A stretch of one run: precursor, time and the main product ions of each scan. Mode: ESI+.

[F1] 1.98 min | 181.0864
MZ	Int.
175.9857	331
165.1047	451
162.1408	481
159.9732	999
158.9715	383
105.0361	443
97.9714	511

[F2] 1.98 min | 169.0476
MZ	Int.
169.0497	999
141.0531	105

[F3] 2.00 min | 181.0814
MZ	Int.
181.0780	999
159.9675	131
124.0484	229
113.9647	168
95.0528	229

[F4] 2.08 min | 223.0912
MZ	Int.
223.0907	999
198.9678	182
98.1510	39

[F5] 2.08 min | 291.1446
MZ	Int.
260.0700	260
245.9648	324
237.1440	170
235.0802	329
221.1239	159
165.0582	271
155.1621	58
147.0426	244
140.0433	600
139.0376	999
125.0541	191
86.0727	106

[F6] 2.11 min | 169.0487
MZ	Int.
169.0475	999
152.9911	84
141.0527	159
120.9771	93
110.0263	109

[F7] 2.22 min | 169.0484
MZ	Int.
169.0475	999
154.0336	9
152.0490	14
148.0201	20
141.0522	100
127.9825	22
109.0633	6
109.0265	16
95.0847	18

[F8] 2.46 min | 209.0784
MZ	Int.
209.0754	999
177.0536	37
169.8386	74
166.1123	151
137.9042	24
123.0797	90
109.0685	114
89.0035	24

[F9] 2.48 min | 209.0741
MZ	Int.
209.0760	999
191.1071	196
186.9593	161
186.0535	241
162.0116	241
145.9918	246
135.0809	231
132.0980	291

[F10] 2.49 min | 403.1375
MZ	Int.
403.1381	999
401.2206	37
358.0351	32
355.1591	50
355.0344	78
354.1161	48
321.0881	96
275.1766	45
271.0764	77
253.0031	78
249.9285	69
226.1474	88
225.1443	198
225.0696	77
204.0779	22
193.9734	18
190.1288	61
163.0771	78
158.9969	72

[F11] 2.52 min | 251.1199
MZ	Int.
235.1269	999
146.9906	379
122.0427	272

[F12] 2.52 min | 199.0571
MZ	Int.
199.0609	999
185.1289	33
182.0929	105
181.0865	93
181.0535	183
176.0171	204
163.0748	93
155.0706	213
140.0473	267
123.0464	154
109.1011	90
109.0675	100
95.0473	70

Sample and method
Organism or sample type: Homo sapiens
Instrument: maXis
Preparation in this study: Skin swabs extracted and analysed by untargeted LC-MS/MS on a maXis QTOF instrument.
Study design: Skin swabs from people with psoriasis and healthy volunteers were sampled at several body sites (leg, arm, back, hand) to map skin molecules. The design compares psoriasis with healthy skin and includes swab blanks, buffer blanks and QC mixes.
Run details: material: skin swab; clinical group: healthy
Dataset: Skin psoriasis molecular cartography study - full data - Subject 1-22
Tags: Skin, Psoriasis
